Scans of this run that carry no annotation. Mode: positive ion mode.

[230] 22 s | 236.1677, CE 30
BEGIN PEAKS
- 104.0707;999
- 133.1044;54
- 135.0836;44
- 141.0006;102
- 171.1201;193
- 219.0476;450
- 219.1934;52
- 236.1681;454
END PEAKS

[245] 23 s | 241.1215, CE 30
BEGIN PEAKS
- 196.0640;999
END PEAKS

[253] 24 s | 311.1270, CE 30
BEGIN PEAKS
- 70.0653;169
- 116.0708;999
- 196.0640;387
END PEAKS

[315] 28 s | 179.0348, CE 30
BEGIN PEAKS
- 71.9904;157
- 72.9938;64
- 114.0374;391
- 115.0410;999
- 119.0528;65
- 120.0563;149
- 179.0385;49
END PEAKS

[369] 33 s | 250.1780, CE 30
BEGIN PEAKS
- 218.0857;10
- 250.1779;999
END PEAKS

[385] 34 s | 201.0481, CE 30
BEGIN PEAKS
- 201.0037;6
- 201.0482;999
- 201.0834;6
- 201.0923;9
END PEAKS

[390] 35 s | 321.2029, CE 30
BEGIN PEAKS
- 88.0759;93
- 88.1122;999
END PEAKS

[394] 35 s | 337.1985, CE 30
BEGIN PEAKS
- 293.1724;30
- 337.1984;999
END PEAKS

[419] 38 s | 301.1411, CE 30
BEGIN PEAKS
- 82.9448;12
- 106.0658;12
- 107.0683;10
- 216.9989;32
- 301.1435;999
END PEAKS

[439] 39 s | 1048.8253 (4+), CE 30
BEGIN PEAKS
- 70.0653;941
- 72.0809;619
- 86.0965;798
- 120.0809;890
- 183.1494;695
- 211.1442;778
- 360.1225;634
- 866.3707;999
- 867.3719;473
- 928.8752;556
- 1103.6195;455
- 1238.2065;454
- 1238.7050;395
- 1392.7904;380
END PEAKS

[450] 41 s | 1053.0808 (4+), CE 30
BEGIN PEAKS
- 70.0653;724
- 86.0965;640
- 120.0810;797
- 183.1495;521
- 190.0533;792
- 211.1444;637
- 880.3884;999
- 928.8742;808
- 929.2067;799
- 1030.0803;568
- 1103.6246;523
- 1238.2101;642
- 1238.7002;619
- 1392.8245;597
END PEAKS

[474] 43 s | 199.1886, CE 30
BEGIN PEAKS
- 74.0965;16
- 83.0855;10
- 84.9600;14
- 143.0856;24
- 199.1888;999
END PEAKS

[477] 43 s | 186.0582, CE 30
BEGIN PEAKS
- 93.0574;10
- 106.0652;63
- 168.0477;17
- 186.0582;999
END PEAKS

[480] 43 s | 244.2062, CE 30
BEGIN PEAKS
- 244.1182;5
- 244.2062;999
END PEAKS

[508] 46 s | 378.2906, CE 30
BEGIN PEAKS
- 206.7937;8
- 212.1181;55
- 293.1891;14
- 294.1967;113
- 378.2906;999
END PEAKS

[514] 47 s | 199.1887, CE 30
BEGIN PEAKS
- 74.0967;17
- 84.9598;13
- 100.0759;8
- 199.1889;999
END PEAKS

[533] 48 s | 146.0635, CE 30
BEGIN PEAKS
- 73.4619;870
- 107.4776;999
END PEAKS

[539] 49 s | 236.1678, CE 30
BEGIN PEAKS
- 104.0708;999
- 133.1044;103
- 135.0835;95
- 141.0003;83
- 171.1206;155
- 219.0479;393
- 236.1681;503
END PEAKS

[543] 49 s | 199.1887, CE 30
BEGIN PEAKS
- 74.0965;14
- 84.9598;10
- 100.0758;9
- 199.1890;999
END PEAKS

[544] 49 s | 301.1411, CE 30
BEGIN PEAKS
- 106.0649;10
- 192.1001;6
- 301.1433;999
END PEAKS

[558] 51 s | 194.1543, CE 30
BEGIN PEAKS
- 98.0601;15
- 104.0709;16
- 129.0728;7
- 135.0443;43
- 194.1542;999
END PEAKS

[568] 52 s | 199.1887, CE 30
BEGIN PEAKS
- 74.0965;17
- 168.0692;15
- 199.1889;999
END PEAKS

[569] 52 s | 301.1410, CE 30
BEGIN PEAKS
- 106.0648;10
- 134.0987;8
- 173.1327;11
- 209.0594;8
- 301.1435;999
END PEAKS

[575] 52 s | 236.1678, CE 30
BEGIN PEAKS
- 104.0708;999
- 133.1047;119
- 135.0838;47
- 141.0007;112
- 171.1198;199
- 219.0479;407
- 219.1528;42
- 236.1685;438
END PEAKS

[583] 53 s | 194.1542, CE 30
BEGIN PEAKS
- 98.0602;15
- 104.0705;15
- 129.0733;7
- 135.0441;43
- 194.1541;999
END PEAKS

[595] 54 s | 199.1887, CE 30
BEGIN PEAKS
- 74.0965;17
- 84.9599;10
- 199.1889;999
END PEAKS

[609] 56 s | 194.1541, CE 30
BEGIN PEAKS
- 98.0601;16
- 104.0708;19
- 129.0731;10
- 135.0442;44
- 194.1541;999
END PEAKS

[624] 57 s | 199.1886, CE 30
BEGIN PEAKS
- 74.0967;17
- 199.1889;999
END PEAKS

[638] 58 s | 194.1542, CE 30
BEGIN PEAKS
- 98.0601;14
- 104.0706;16
- 129.0731;8
- 135.0441;49
- 194.1541;999
END PEAKS

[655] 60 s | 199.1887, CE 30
BEGIN PEAKS
- 74.0965;14
- 84.9599;9
- 199.1889;999
END PEAKS

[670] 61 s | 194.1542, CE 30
BEGIN PEAKS
- 98.0601;16
- 104.0708;20
- 135.0442;40
- 194.1541;999
END PEAKS

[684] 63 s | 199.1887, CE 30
BEGIN PEAKS
- 74.0965;18
- 199.1890;999
END PEAKS

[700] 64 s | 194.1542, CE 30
BEGIN PEAKS
- 98.0598;16
- 104.0709;19
- 129.0728;9
- 135.0442;43
- 194.1541;999
END PEAKS

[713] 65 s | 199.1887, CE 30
BEGIN PEAKS
- 74.0965;16
- 199.1889;999
END PEAKS

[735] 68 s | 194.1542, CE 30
BEGIN PEAKS
- 98.0601;13
- 104.0708;18
- 135.0443;49
- 138.0919;8
- 194.1541;999
END PEAKS

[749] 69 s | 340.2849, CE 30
BEGIN PEAKS
- 135.1163;91
- 140.8531;89
- 179.1436;122
- 210.1324;104
- 215.9057;435
- 277.2128;127
- 340.2817;999
END PEAKS

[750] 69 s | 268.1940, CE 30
BEGIN PEAKS
- 184.0957;48
- 211.1233;999
- 253.1702;132
- 268.1932;834
END PEAKS

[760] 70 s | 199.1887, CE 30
BEGIN PEAKS
- 74.0967;15
- 199.1889;999
END PEAKS

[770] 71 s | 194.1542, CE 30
BEGIN PEAKS
- 98.0601;12
- 104.0708;17
- 129.0728;8
- 135.0442;52
- 194.1541;999
END PEAKS

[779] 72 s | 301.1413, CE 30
BEGIN PEAKS
- 217.8068;10
- 301.1418;999
END PEAKS

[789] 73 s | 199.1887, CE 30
BEGIN PEAKS
- 74.0966;16
- 100.0757;8
- 199.1889;999
END PEAKS

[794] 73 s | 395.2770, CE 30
BEGIN PEAKS
- 213.8621;22
- 395.2773;999
END PEAKS

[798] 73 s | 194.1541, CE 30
BEGIN PEAKS
- 98.0603;14
- 104.0708;20
- 135.0442;42
- 194.1541;999
END PEAKS

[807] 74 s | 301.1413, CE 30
BEGIN PEAKS
- 301.1418;999
END PEAKS

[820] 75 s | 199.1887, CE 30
BEGIN PEAKS
- 74.0966;20
- 199.1889;999
END PEAKS

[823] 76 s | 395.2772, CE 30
BEGIN PEAKS
- 395.1530;7
- 395.2770;999
END PEAKS

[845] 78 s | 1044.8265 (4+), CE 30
BEGIN PEAKS
- 70.0653;859
- 72.0809;622
- 86.0966;705
- 120.0809;900
- 183.1494;680
- 211.1443;651
- 360.1229;709
- 866.3711;999
- 867.3711;529
- 923.5437;495
- 923.8766;530
- 1230.2073;626
- 1384.7958;479
- 1385.2974;479
END PEAKS

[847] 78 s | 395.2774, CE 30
BEGIN PEAKS
- 216.8899;7
- 395.2774;999
END PEAKS

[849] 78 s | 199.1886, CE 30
BEGIN PEAKS
- 74.0964;16
- 199.1889;999
END PEAKS

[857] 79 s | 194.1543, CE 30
BEGIN PEAKS
- 98.0601;13
- 104.0706;19
- 129.0729;8
- 135.0442;43
- 194.1541;999
END PEAKS

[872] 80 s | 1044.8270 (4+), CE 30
BEGIN PEAKS
- 70.0653;595
- 72.0809;527
- 86.0965;603
- 120.0809;699
- 183.1494;513
- 211.1443;606
- 360.1225;517
- 866.3725;999
- 923.5432;651
- 923.8748;552
- 1095.6212;538
- 1230.2068;691
- 1230.7045;496
- 1384.7969;561
END PEAKS

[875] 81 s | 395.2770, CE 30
BEGIN PEAKS
- 395.2770;999
- 395.3248;25
END PEAKS

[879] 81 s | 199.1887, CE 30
BEGIN PEAKS
- 74.0963;13
- 100.0755;9
- 199.1888;999
END PEAKS

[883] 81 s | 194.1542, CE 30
BEGIN PEAKS
- 98.0605;16
- 104.0709;15
- 129.0734;8
- 135.0443;41
- 194.1542;999
END PEAKS

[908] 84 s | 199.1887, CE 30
BEGIN PEAKS
- 74.0966;18
- 199.1889;999
END PEAKS

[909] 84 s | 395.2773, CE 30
BEGIN PEAKS
- 213.7357;11
- 395.2773;999
END PEAKS

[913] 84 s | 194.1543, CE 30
BEGIN PEAKS
- 98.0601;13
- 104.0709;22
- 129.0730;8
- 135.0440;41
- 194.1542;999
END PEAKS

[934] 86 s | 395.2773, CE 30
BEGIN PEAKS
- 218.0323;5
- 395.2772;999
END PEAKS

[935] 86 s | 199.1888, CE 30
BEGIN PEAKS
- 74.0966;19
- 199.1889;999
END PEAKS

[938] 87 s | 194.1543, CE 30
BEGIN PEAKS
- 98.0600;15
- 104.0706;14
- 129.0731;10
- 135.0443;39
- 194.1541;999
END PEAKS

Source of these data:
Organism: Arabidopsis thaliana
Instrument: Thermo Q Exactive HF hybrid Orbitrap
Method: lipidomics, CSH C18, positive mode
Material: plant tissue
Dataset: Arabidopsis Nit1 knockout metabolomics
